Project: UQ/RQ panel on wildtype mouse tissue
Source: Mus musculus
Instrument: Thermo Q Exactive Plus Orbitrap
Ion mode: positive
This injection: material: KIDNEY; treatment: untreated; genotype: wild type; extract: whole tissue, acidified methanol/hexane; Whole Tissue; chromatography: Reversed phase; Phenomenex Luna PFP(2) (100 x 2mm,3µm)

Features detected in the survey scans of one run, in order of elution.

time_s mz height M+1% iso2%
295 799.594 2.5e4 - -
295 986.780 1.7e4 - -
295 753.534 4.7e4 - -
295 945.731 2.5e4 - -
295 754.526 2.3e4 - -
295 665.572 1.9e4 - -
295 633.542 1.8e4 - -
296 864.271 4.1e4 - -
296 687.650 2.6e4 - -
296 645.500 2.2e4 - -
296 760.665 1.8e4 - -
296 718.657 3.8e4 49 -
296 601.516 3.2e4 - -
296 730.548 2.5e4 - -
296 764.699 2.2e4 - -
297 738.524 5.1e4 - -
297 757.592 4.6e4 - -
297 636.631 4.3e4 - -
297 734.625 4.0e4 45 -
297 609.599 3.6e4 - -
297 675.497 3.6e4 42 -
297 778.672 3.5e4 - -
297 752.646 3.3e4 59 -
297 769.524 2.3e4 - -
297 775.578 2.0e4 - -
297 774.574 2.0e4 - -
297 809.609 1.8e4 - -
298 878.748 6.2e4 46 -
298 908.699 5.7e4 - -
298 792.568 4.7e4 - -
298 857.689 4.7e4 - -
298 783.608 4.6e4 - -
298 737.550 4.2e4 - -
298 934.711 4.0e4 - -
298 656.604 3.9e4 52 17
298 659.519 3.8e4 - -
298 901.721 3.4e4 - -
298 830.695 2.9e4 60 -
298 731.596 2.8e4 - -
298 657.597 2.7e4 - -
298 743.490 2.5e4 - -
298 632.634 2.4e4 - -
298 655.561 2.3e4 - -
298 748.553 2.3e4 - -
298 955.760 2.2e4 - -
298 774.568 2.1e4 - -
298 775.569 2.1e4 - -
298 809.602 2.0e4 - -
298 736.675 1.9e4 - -
298 928.756 4.5e4 - -
298 837.654 3.6e4 70 -
298 926.736 3.4e4 - -
298 785.655 2.4e4 - -
298 948.782 1.8e4 - -
298 776.696 1.8e4 - -
299 851.722 4.9e4 - -
299 969.745 3.2e4 - -
299 731.587 2.7e4 - -
299 797.134 2.4e4 - -
299 776.712 2.2e4 66 -
299 906.798 6.1e4 - -
299 825.694 5.8e4 - -
299 877.736 5.8e4 - -
299 939.756 5.2e4 - -
299 927.728 4.8e4 - -
299 863.671 4.5e4 - -
299 902.729 4.2e4 - -
299 932.818 4.0e4 - -
299 688.521 3.6e4 - -
299 931.671 3.0e4 - -
299 726.636 2.8e4 - -
299 654.644 2.5e4 - -
299 776.562 2.3e4 - -
299 692.654 2.0e4 - -
299 647.565 2.0e4 - -
299 754.664 1.9e4 76 -
300 642.605 5.9e4 46 -
300 834.731 5.1e4 41 -
300 914.770 4.5e4 - -
300 861.757 4.5e4 - -
300 852.726 4.5e4 - -
300 924.769 3.2e4 - -
300 929.769 2.6e4 - -
300 972.766 2.6e4 83 -
300 618.606 2.5e4 - -
300 826.155 2.2e4 - -
300 736.683 1.9e4 - -
300 977.728 1.9e4 - -
300 668.627 1.8e4 - -
301 787.582 5.1e4 - -
301 916.699 5.0e4 - -
301 621.544 4.9e4 - -
301 889.680 4.8e4 - -
301 832.719 3.9e4 - -
301 859.724 3.8e4 - -
301 876.756 3.6e4 - -
301 806.704 3.6e4 58 -
301 812.650 3.5e4 - -
301 854.711 3.1e4 - -
301 664.663 3.0e4 40 -
301 820.733 2.7e4 - -
301 848.767 2.5e4 - -
301 822.739 2.1e4 - -
301 844.705 2.0e4 - -
301 960.757 2.0e4 - -
301 794.701 4.5e4 - -
301 811.647 3.3e4 - -
301 768.677 3.2e4 - -
301 682.482 2.2e4 - -
301 875.735 2.0e4 - -
302 674.632 5.9e4 56 19
303 936.739 6.3e4 - -
303 722.506 5.8e4 - -
303 904.772 5.4e4 - -
303 889.692 5.2e4 - -
303 835.584 3.8e4 - -
303 925.699 3.5e4 - -
303 890.672 3.4e4 - -
303 732.676 2.8e4 60 -
303 957.702 2.5e4 - -
303 827.703 2.1e4 - -
303 855.181 2.0e4 - -
303 880.283 1.9e4 - -
303 942.726 5.3e4 - -
303 871.730 3.7e4 - -
303 878.283 3.0e4 - -
303 716.541 2.9e4 52 -
303 968.735 2.6e4 - -
303 715.524 2.6e4 - -
303 962.792 2.4e4 - -
303 837.619 2.2e4 - -
303 834.225 2.0e4 67 78
303 689.524 2.0e4 - -
303 788.645 1.7e4 - -
304 795.631 4.3e4 - -
304 834.584 4.2e4 - -
304 817.620 2.8e4 - -
304 818.609 6.6e4 79 -
304 943.727 6.4e4 - -
304 814.682 5.8e4 - -
304 815.684 5.1e4 - -
304 967.738 3.6e4 73 -
304 635.461 2.9e4 - -
304 854.574 2.1e4 - -
304 629.499 1.9e4 46 -
304 744.553 1.8e4 - -
305 939.754 6.5e4 83 -
305 644.600 5.1e4 40 -
305 945.726 3.9e4 - -
305 859.716 3.3e4 - -
305 621.438 3.2e4 - -
305 716.550 2.6e4 - -
305 965.725 2.6e4 - -
305 884.197 1.9e4 - -
305 649.454 1.8e4 49 -
306 742.523 4.9e4 66 -
306 949.687 2.8e4 - -
306 951.694 2.6e4 - -
306 752.516 5.1e4 - -
306 741.516 5.0e4 - -
306 751.545 3.4e4 - -
306 962.767 2.8e4 62 -
306 846.756 2.7e4 - -
306 753.533 2.2e4 46 -
306 775.584 1.9e4 - -
306 806.572 1.8e4 - -
307 739.591 6.1e4 - -
307 736.651 4.6e4 43 -
307 872.756 3.9e4 - -
307 837.739 3.3e4 - -
307 878.748 3.0e4 - -
307 702.536 2.6e4 - -
307 642.508 2.5e4 - -
307 845.740 2.4e4 - -
307 954.755 2.0e4 - -
307 764.693 1.9e4 62 -
307 773.450 1.9e4 - -
307 635.561 1.9e4 - -
307 859.736 3.9e4 - -
307 832.712 3.6e4 - -
307 899.751 3.3e4 90 -
307 924.755 3.0e4 - -
307 780.684 2.2e4 - -
307 785.618 2.2e4 - -
307 726.454 1.9e4 - -
308 668.658 6.5e4 49 -
308 858.716 5.8e4 - -
308 931.695 3.7e4 - -
308 806.695 3.0e4 - -
308 731.566 2.7e4 - -
308 732.552 2.6e4 - -
308 874.792 2.1e4 - -
308 777.581 2.1e4 - -
308 689.649 1.8e4 - -
309 744.594 5.4e4 - -
309 966.760 5.3e4 93 -
309 727.564 4.9e4 - -
309 728.569 3.8e4 - -
309 971.727 3.1e4 - -
309 749.548 2.7e4 - -
